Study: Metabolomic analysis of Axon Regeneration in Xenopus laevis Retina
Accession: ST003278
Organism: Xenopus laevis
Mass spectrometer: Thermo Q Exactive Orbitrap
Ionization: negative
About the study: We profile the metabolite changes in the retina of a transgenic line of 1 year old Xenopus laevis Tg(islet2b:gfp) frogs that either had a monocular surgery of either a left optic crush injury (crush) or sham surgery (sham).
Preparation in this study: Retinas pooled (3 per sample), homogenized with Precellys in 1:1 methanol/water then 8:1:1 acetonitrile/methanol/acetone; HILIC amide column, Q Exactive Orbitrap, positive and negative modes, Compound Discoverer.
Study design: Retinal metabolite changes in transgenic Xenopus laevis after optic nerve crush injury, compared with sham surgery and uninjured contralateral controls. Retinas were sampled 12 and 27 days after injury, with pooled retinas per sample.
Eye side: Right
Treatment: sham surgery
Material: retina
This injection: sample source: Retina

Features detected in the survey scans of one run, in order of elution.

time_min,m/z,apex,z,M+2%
5.67,190.8179,5.9e3,-,-
5.67,400.9098,5.8e3,-,-
5.67,340.9193,5.6e3,-,-
5.67,174.8642,5.3e3,-,-
5.67,223.0458,5.1e3,-,-
5.67,144.8940,5.0e3,-,-
5.67,384.8625,4.7e3,-,-
5.67,227.7936,4.6e3,-,-
5.67,262.9030,4.5e3,-,-
5.67,292.9871,4.5e3,-,-
5.67,87.7263,4.5e3,-,-
5.67,468.8970,4.5e3,-,-
5.73,102.9556,6.7e4,-,-
5.75,172.9572,6.7e3,-,-
5.77,215.0325,1.4e5,-,-
5.77,123.9010,8.5e4,-,-
5.77,231.0816,8.2e4,-,-
5.77,136.8610,7.1e4,-,-
5.77,186.1031,5.1e4,-,-
5.77,138.8592,3.4e4,-,-
5.77,135.0290,2.7e4,-,-
5.77,173.0844,2.4e4,-,-
5.77,157.8716,2.3e4,-,-
5.77,135.9700,1.5e4,-,-
5.77,236.0959,1.0e4,-,-
5.77,222.7903,8.3e3,-,-
5.80,123.9010,6.1e4,-,-
5.80,174.9554,6.5e3,-,-
5.80,132.8696,5.3e3,-,-
5.82,180.9725,1.6e5,-,-
5.82,190.9279,5.1e4,-,-
5.82,82.9529,4.2e4,-,-
5.82,160.8413,3.2e4,-,-
5.82,316.9482,2.9e4,-,-
5.82,162.8383,2.5e4,-,-
5.82,264.9347,2.0e4,-,-
5.82,258.9161,1.9e4,-,-
5.82,384.9358,1.2e4,-,-
5.82,306.9194,1.2e4,-,-
5.82,332.9223,1.1e4,-,-
5.82,262.9764,9.2e3,-,-
5.82,137.0082,8.3e3,-,-
5.82,116.9274,7.8e3,-,-
5.82,374.9069,5.9e3,-,-
5.82,228.9027,5.7e3,-,-
5.82,160.9147,4.6e3,-,-
5.82,130.9566,4.5e3,-,-
5.84,191.9950,1.1e4,-,-
5.87,102.9556,4.2e4,-,-
5.94,157.8717,1.3e4,-,-
5.98,136.8621,1.0e5,-,-
5.98,136.8609,3.7e4,-,-
6.00,180.9724,5.3e4,-,-
6.00,160.8412,2.9e4,-,-
6.00,162.8383,2.7e4,-,-
6.00,128.9585,1.9e4,-,-
6.01,134.8650,1.2e5,-,-
6.01,138.8592,1.4e4,-,-
6.08,102.9556,3.5e4,-,-
6.08,190.9279,3.1e4,-,-
6.08,180.8990,1.5e4,-,-
6.08,104.9526,1.0e4,-,-
6.08,84.9499,4.7e3,-,-
6.08,130.0611,4.2e3,-,-
6.10,91.0024,2.8e5,-,-
6.15,180.9724,6.6e4,-,-
6.15,160.8412,6.3e4,-,-
6.15,162.8383,6.1e4,-,-
6.15,128.9585,2.3e4,-,-
6.15,170.9435,1.7e4,-,-
6.15,104.9527,1.1e4,-,-
6.15,127.0002,8.0e3,-,-
6.15,92.9268,5.9e3,-,-
6.17,136.8621,2.3e4,-,-
6.19,80.9736,7.0e4,-,-
6.19,102.9556,3.3e4,-,-
6.19,82.9706,2.5e4,-,-
6.19,105.0182,2.1e4,-,-
6.22,180.9724,7.3e4,-,-
6.22,208.0643,3.8e4,-,-
6.22,190.9279,3.5e4,-,-
6.22,238.9316,1.4e4,-,-
6.22,173.0907,1.0e4,-,-
6.22,130.0612,8.6e3,-,-
6.22,198.0491,4.8e3,-,-
6.33,160.8412,1.2e5,1,107
6.33,190.9279,4.4e4,-,-
6.33,164.8354,3.9e4,-,-
6.33,248.9605,3.6e4,-,-
6.33,132.8668,3.5e4,-,-
6.33,170.8701,3.3e4,-,-
6.33,128.9585,2.9e4,-,-
6.33,172.8672,1.9e4,-,-
6.33,258.9161,1.4e4,-,-
6.33,316.9481,1.3e4,-,-
6.33,82.9529,1.2e4,-,-
6.33,127.0003,1.0e4,-,-
6.33,248.8871,9.4e3,-,-
6.33,158.8459,8.3e3,-,-
6.33,189.9310,8.2e3,-,-
6.33,306.9194,6.7e3,-,-
6.33,126.8800,6.5e3,-,-
6.33,182.8961,6.3e3,-,-
6.33,228.9027,5.4e3,-,-
6.33,94.9238,5.2e3,-,-
6.33,116.9274,4.2e3,-,-
6.36,91.0024,2.5e5,-,-
6.36,180.9724,3.9e4,-,-
6.40,160.8414,5.6e4,-,-
6.50,105.0182,1.0e4,-,-
6.55,160.8412,1.5e5,-,-
6.55,162.8383,1.4e5,1,29
6.55,180.9724,7.7e4,-,-
6.55,102.9556,4.6e4,-,-
6.55,190.9279,4.1e4,-,-
6.55,170.8701,3.4e4,-,-
6.55,248.9605,3.3e4,1,-
6.55,82.9706,2.9e4,-,-
6.55,132.8668,2.8e4,-,-
6.55,128.9585,2.5e4,-,-
6.55,172.8671,2.3e4,-,-
6.55,134.8639,2.2e4,-,-
6.55,170.9435,2.1e4,-,-
6.55,258.9160,1.6e4,-,-
6.55,104.9527,1.6e4,-,-
6.55,316.9481,1.6e4,-,-
6.55,92.0058,1.5e4,-,-
6.55,238.9315,1.5e4,-,-
6.55,82.9529,1.5e4,-,-
6.55,134.8650,1.4e4,-,-
6.55,248.8871,1.1e4,-,-
6.55,92.9268,1.0e4,-,-
6.55,136.8621,1.0e4,-,-
6.55,124.0063,9.8e3,-,-
6.55,89.0232,9.7e3,-,-
6.55,196.9465,8.5e3,-,-
6.55,182.8960,8.4e3,-,-
6.55,189.9310,8.3e3,-,-
6.55,127.0002,8.3e3,-,-
6.55,326.9036,7.5e3,-,-
6.55,172.9406,7.3e3,-,-
6.55,264.9347,7.2e3,-,-
6.55,306.9193,6.6e3,-,-
6.55,93.0067,6.5e3,-,-
6.55,384.9357,6.0e3,-,-
6.55,94.9239,5.5e3,-,-
6.55,126.8800,5.4e3,-,-
6.55,174.9554,5.0e3,-,-
6.55,316.8747,4.8e3,-,-
6.55,84.9499,4.6e3,-,-
6.55,136.9088,4.2e3,-,-
6.64,102.9556,2.7e4,-,-
6.64,92.0058,1.3e4,-,-
6.64,104.9527,1.0e4,-,-
6.64,93.0067,5.3e3,-,-
6.66,160.8412,2.2e5,1,-
6.66,180.9724,6.9e4,1,-
6.66,164.8353,6.4e4,-,-
6.66,172.0873,6.4e4,1,-
6.66,190.9279,5.3e4,1,6
6.66,170.8701,4.4e4,-,-
6.66,132.8668,4.0e4,-,-
6.66,248.9605,3.6e4,-,-
6.66,128.9585,2.5e4,-,-
6.66,172.8671,2.2e4,-,-
6.66,170.9435,2.1e4,-,-
6.66,134.8650,1.6e4,-,-
6.66,258.9160,1.6e4,-,-
6.66,238.9315,1.5e4,-,-
6.66,316.9481,1.4e4,-,-
6.66,105.0182,1.2e4,-,-
6.66,189.9310,1.1e4,-,-
6.66,89.0232,1.0e4,-,-
6.66,215.0325,1.0e4,-,-
6.66,248.8871,9.6e3,-,-
6.66,196.9465,9.0e3,-,-
6.66,124.0063,8.8e3,-,-
6.66,264.9347,8.6e3,-,-
6.66,113.9878,8.6e3,-,-
6.66,127.0002,7.5e3,-,-
6.66,182.8961,6.6e3,-,-
6.66,218.0932,6.6e3,-,-
6.66,92.9268,6.5e3,-,-
6.66,384.9357,5.9e3,-,-
6.66,172.9406,5.8e3,-,-
6.66,174.9554,5.7e3,-,-
6.66,94.9238,5.6e3,-,-
6.66,157.0110,5.4e3,-,-
6.66,240.9287,5.3e3,-,-
6.66,118.9297,5.0e3,-,-
6.66,228.9027,4.7e3,-,-
6.68,134.8639,2.5e4,-,-
6.68,180.8990,2.4e4,-,-
6.68,158.8459,1.3e4,-,-
6.68,204.9437,1.3e4,-,-
6.68,136.8621,9.6e3,-,-
6.68,146.9377,9.3e3,-,-
6.68,326.9036,9.1e3,-,-
6.68,126.8800,8.7e3,-,-
6.68,166.8324,6.8e3,-,-
